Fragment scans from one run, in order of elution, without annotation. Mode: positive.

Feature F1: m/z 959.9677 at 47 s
masses: [99.006, 272.938, 288.921, 465.964, 477.965, 619.619, 905.710, 923.932, 958.002, 959.968]
heights: [32, 36, 37, 37, 33, 46, 36, 38, 269, 1000]

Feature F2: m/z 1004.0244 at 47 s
masses: [531.694, 677.072, 748.927, 790.007, 858.028, 881.848, 922.025, 943.990, 944.995, 946.013]
heights: [85, 35, 41, 187, 32, 32, 38, 1000, 333, 53]

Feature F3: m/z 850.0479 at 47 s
masses: [218.002, 228.917, 299.927, 317.948, 563.976, 667.931, 675.999, 808.002, 809.011, 850.046]
heights: [63, 55, 53, 68, 63, 54, 141, 1000, 207, 562]

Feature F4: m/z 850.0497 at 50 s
masses: [329.979, 523.966, 543.965, 563.973, 675.987, 676.974, 808.001, 809.002, 810.019, 850.041]
heights: [46, 42, 70, 75, 116, 44, 1000, 133, 66, 330]

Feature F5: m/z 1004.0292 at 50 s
masses: [84.080, 87.057, 601.920, 687.700, 718.954, 818.578, 943.583, 943.989, 945.001, 946.000]
heights: [133, 117, 74, 108, 117, 73, 69, 1000, 347, 276]

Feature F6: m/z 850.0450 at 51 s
masses: [319.933, 391.936, 451.968, 563.976, 564.963, 675.984, 808.005, 808.997, 810.001, 850.048]
heights: [81, 45, 53, 62, 44, 117, 1000, 223, 55, 490]

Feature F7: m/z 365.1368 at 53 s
masses: [99.117, 134.094, 157.017, 211.096, 283.141, 318.205, 341.189, 354.146, 365.141]
heights: [110, 167, 153, 110, 124, 135, 133, 110, 1000]

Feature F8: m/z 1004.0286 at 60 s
masses: [84.079, 85.083, 264.859, 268.163, 570.024, 730.787, 922.002, 943.909, 943.983, 944.990]
heights: [280, 151, 58, 79, 99, 62, 63, 65, 1000, 419]

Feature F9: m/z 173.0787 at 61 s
masses: [98.069, 127.072, 145.989, 146.034, 149.965, 155.070, 155.104, 173.080]
heights: [21, 111, 109, 145, 122, 135, 135, 1000]

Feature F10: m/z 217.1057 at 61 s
masses: [101.059, 162.011, 199.098, 217.108]
heights: [274, 183, 429, 1000]

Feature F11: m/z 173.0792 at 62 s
masses: [86.975, 112.038, 113.022, 156.108, 173.078]
heights: [147, 58, 52, 122, 1000]

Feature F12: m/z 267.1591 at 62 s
masses: [99.043, 149.128, 157.122, 181.120, 203.174, 223.207, 224.953, 225.242, 256.935, 267.156]
heights: [205, 141, 147, 317, 104, 190, 107, 98, 190, 1000]

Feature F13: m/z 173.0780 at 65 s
masses: [109.106, 116.069, 150.012, 173.076]
heights: [161, 203, 272, 1000]

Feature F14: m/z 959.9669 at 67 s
masses: [258.968, 272.932, 354.918, 486.901, 601.942, 652.980, 872.007, 942.483, 957.984, 959.964]
heights: [121, 121, 209, 163, 154, 144, 137, 170, 758, 1000]

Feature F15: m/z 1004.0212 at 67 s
masses: [84.077, 325.150, 471.812, 535.234, 542.855, 579.048, 882.005, 943.996, 945.017, 946.011]
heights: [109, 85, 82, 82, 93, 113, 71, 1000, 153, 87]

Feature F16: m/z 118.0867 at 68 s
masses: [99.046, 118.085]
heights: [170, 1000]

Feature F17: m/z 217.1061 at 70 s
masses: [95.092, 106.040, 189.113, 195.969, 217.102]
heights: [223, 243, 174, 197, 1000]

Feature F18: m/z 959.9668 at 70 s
masses: [337.097, 342.913, 566.961, 658.956, 693.985, 717.305, 790.006, 902.032, 957.991, 959.959]
heights: [214, 193, 185, 227, 206, 256, 198, 214, 1000, 706]

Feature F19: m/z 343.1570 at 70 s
masses: [163.076, 183.100, 220.216, 238.130, 261.112, 284.125, 326.017, 338.087, 341.076]
heights: [1000, 158, 141, 129, 132, 60, 147, 147, 121]

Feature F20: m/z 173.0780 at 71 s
masses: [122.024, 137.136, 140.952, 149.941, 150.015, 173.081]
heights: [173, 128, 156, 189, 204, 1000]

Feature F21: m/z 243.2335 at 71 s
masses: [115.079, 179.110, 181.103, 207.137]
heights: [676, 592, 690, 1000]

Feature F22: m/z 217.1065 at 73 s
masses: [123.115, 154.987, 173.078, 181.082, 183.136, 193.948, 198.116, 212.055, 212.950, 217.104]
heights: [134, 136, 190, 228, 82, 124, 148, 115, 178, 1000]

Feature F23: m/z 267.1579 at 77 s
masses: [141.001, 181.077, 189.129, 193.195, 202.052, 215.184, 223.139, 233.220, 233.912, 267.154]
heights: [184, 351, 228, 246, 237, 224, 342, 232, 215, 1000]

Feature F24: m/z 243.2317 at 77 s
masses: [89.058, 95.086, 96.086, 125.097, 143.107, 201.179, 225.059, 227.135]
heights: [823, 735, 1000, 735, 696, 887, 912, 557]

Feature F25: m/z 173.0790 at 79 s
masses: [124.047, 136.941, 162.000, 173.079]
heights: [130, 203, 137, 1000]

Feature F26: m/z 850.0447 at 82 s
masses: [227.930, 501.003, 523.957, 563.965, 655.975, 675.990, 765.950, 807.999, 809.004, 850.057]
heights: [57, 42, 47, 45, 55, 291, 41, 1000, 201, 175]

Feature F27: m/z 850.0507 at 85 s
masses: [317.932, 344.928, 349.982, 350.972, 431.957, 543.960, 675.984, 808.000, 809.005, 850.049]
heights: [37, 38, 38, 51, 43, 67, 109, 1000, 170, 367]

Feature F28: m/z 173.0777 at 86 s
masses: [150.013, 151.862, 155.103, 157.087, 167.950, 173.081]
heights: [134, 85, 74, 36, 160, 1000]

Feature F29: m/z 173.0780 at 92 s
masses: [84.959, 173.079]
heights: [101, 1000]

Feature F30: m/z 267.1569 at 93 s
masses: [123.063, 123.119, 157.124, 165.160, 183.079, 208.054, 246.103, 249.149, 265.213, 267.155]
heights: [362, 191, 168, 114, 144, 144, 117, 198, 161, 1000]

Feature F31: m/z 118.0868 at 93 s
masses: [95.014, 118.086]
heights: [221, 1000]

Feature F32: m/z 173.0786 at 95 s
masses: [90.899, 144.005, 146.028, 173.081]
heights: [104, 169, 178, 1000]

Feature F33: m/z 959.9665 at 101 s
masses: [229.929, 299.923, 321.932, 348.925, 353.923, 713.958, 825.955, 827.888, 957.990, 959.971]
heights: [139, 144, 117, 152, 196, 114, 196, 122, 658, 1000]

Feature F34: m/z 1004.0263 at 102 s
masses: [84.082, 388.797, 455.934, 480.475, 527.911, 601.198, 642.310, 903.017, 943.993, 944.994]
heights: [249, 81, 143, 145, 95, 73, 108, 71, 1000, 800]

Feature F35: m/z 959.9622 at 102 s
masses: [328.023, 622.016, 631.292, 657.954, 673.924, 797.745, 825.970, 957.980, 958.059, 959.971]
heights: [294, 171, 168, 178, 219, 168, 233, 1000, 271, 609]

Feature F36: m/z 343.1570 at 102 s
masses: [105.033, 163.076, 256.938, 282.247, 285.287, 299.196, 301.143, 307.191, 326.015, 331.215]
heights: [297, 1000, 228, 228, 322, 238, 376, 129, 332, 168]

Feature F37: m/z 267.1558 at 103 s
masses: [83.082, 115.075, 123.077, 167.103, 191.115, 248.139, 249.150, 251.228]
heights: [592, 542, 317, 458, 400, 509, 517, 1000]

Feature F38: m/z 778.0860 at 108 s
masses: [225.936, 227.937, 241.941, 561.972, 591.028, 693.999, 694.998, 736.049, 737.050, 778.087]
heights: [221, 204, 140, 380, 173, 1000, 313, 271, 274, 346]

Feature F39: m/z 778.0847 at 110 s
masses: [207.066, 216.903, 265.007, 369.932, 479.932, 506.153, 541.964, 693.996, 736.064, 778.085]
heights: [87, 107, 101, 101, 118, 136, 101, 1000, 88, 228]

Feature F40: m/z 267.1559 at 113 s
masses: [109.099, 133.067, 162.134, 202.970, 203.176, 205.045, 209.084, 248.996, 267.159]
heights: [249, 192, 166, 224, 134, 118, 297, 150, 1000]

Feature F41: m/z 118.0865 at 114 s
masses: [117.071, 118.046, 118.086]
heights: [178, 130, 1000]

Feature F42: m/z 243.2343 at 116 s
masses: [106.037, 109.105, 123.117, 137.964, 191.139, 198.243, 227.128, 243.233]
heights: [301, 203, 314, 203, 221, 49, 234, 1000]

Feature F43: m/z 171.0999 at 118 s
masses: [125.091, 125.984, 135.124, 171.101]
heights: [168, 249, 246, 1000]

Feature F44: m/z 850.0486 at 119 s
masses: [223.101, 339.935, 411.948, 451.971, 563.982, 583.968, 675.977, 807.999, 809.003, 850.051]
heights: [60, 76, 75, 88, 121, 81, 155, 1000, 224, 190]

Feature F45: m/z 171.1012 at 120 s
masses: [153.129, 171.098]
heights: [37, 1000]

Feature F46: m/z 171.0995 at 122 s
masses: [170.083, 171.011, 171.068, 171.101]
heights: [120, 137, 160, 1000]

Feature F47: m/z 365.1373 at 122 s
masses: [117.999, 154.084, 167.075, 169.086, 193.085, 204.030, 342.167, 344.242, 363.184, 365.136]
heights: [117, 157, 120, 112, 124, 91, 70, 77, 72, 1000]

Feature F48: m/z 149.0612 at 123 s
masses: [93.066, 105.030, 115.034, 115.971, 131.106, 149.058]
heights: [132, 113, 91, 91, 91, 1000]

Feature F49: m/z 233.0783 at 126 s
masses: [215.080]
heights: [1000]

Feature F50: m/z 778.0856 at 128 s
masses: [225.922, 239.089, 335.954, 337.955, 339.222, 407.069, 561.978, 582.679, 694.002, 736.026]
heights: [183, 214, 275, 279, 267, 202, 168, 344, 1000, 336]

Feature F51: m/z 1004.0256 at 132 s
masses: [83.023, 84.084, 667.076, 726.028, 762.905, 789.979, 845.930, 896.405, 943.989, 944.968]
heights: [105, 113, 63, 87, 68, 57, 57, 96, 1000, 85]

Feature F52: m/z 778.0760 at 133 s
masses: [299.935, 307.982, 325.199, 356.193, 481.082, 521.986, 689.139, 693.990, 736.043, 778.087]
heights: [282, 180, 215, 243, 197, 187, 253, 1000, 437, 317]

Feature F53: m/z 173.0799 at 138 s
masses: [130.090, 149.977, 150.014, 155.067, 155.095, 173.080]
heights: [246, 187, 289, 156, 161, 1000]

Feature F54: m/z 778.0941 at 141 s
masses: [297.931, 369.939, 432.932, 449.958, 471.027, 553.287, 693.995, 695.001, 736.033, 778.088]
heights: [184, 198, 201, 157, 168, 159, 1000, 168, 385, 522]

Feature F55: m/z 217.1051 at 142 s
masses: [81.071, 123.119, 173.077, 217.106]
heights: [177, 362, 126, 1000]

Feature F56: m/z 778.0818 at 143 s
masses: [225.941, 227.934, 297.929, 402.165, 449.944, 459.992, 561.970, 693.996, 695.018, 736.047]
heights: [137, 96, 85, 96, 100, 116, 107, 1000, 124, 151]

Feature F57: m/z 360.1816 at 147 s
masses: [105.037, 106.041, 163.075, 163.190, 205.125, 250.091, 340.227, 360.183]
heights: [245, 230, 1000, 46, 241, 230, 128, 163]

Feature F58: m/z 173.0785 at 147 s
masses: [113.057, 128.107, 131.926, 143.995, 149.937, 167.949, 173.080]
heights: [46, 174, 82, 150, 144, 98, 1000]

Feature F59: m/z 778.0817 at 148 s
masses: [164.931, 227.971, 228.915, 244.927, 245.007, 275.024, 365.134, 427.940, 561.964, 693.988]
heights: [220, 209, 322, 186, 180, 154, 162, 159, 310, 1000]

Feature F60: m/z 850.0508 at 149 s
masses: [245.935, 319.931, 543.955, 565.945, 583.975, 675.983, 808.005, 808.083, 809.000, 850.048]
heights: [59, 46, 76, 38, 59, 140, 1000, 63, 155, 252]

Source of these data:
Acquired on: maXis
Run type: blank
Dataset: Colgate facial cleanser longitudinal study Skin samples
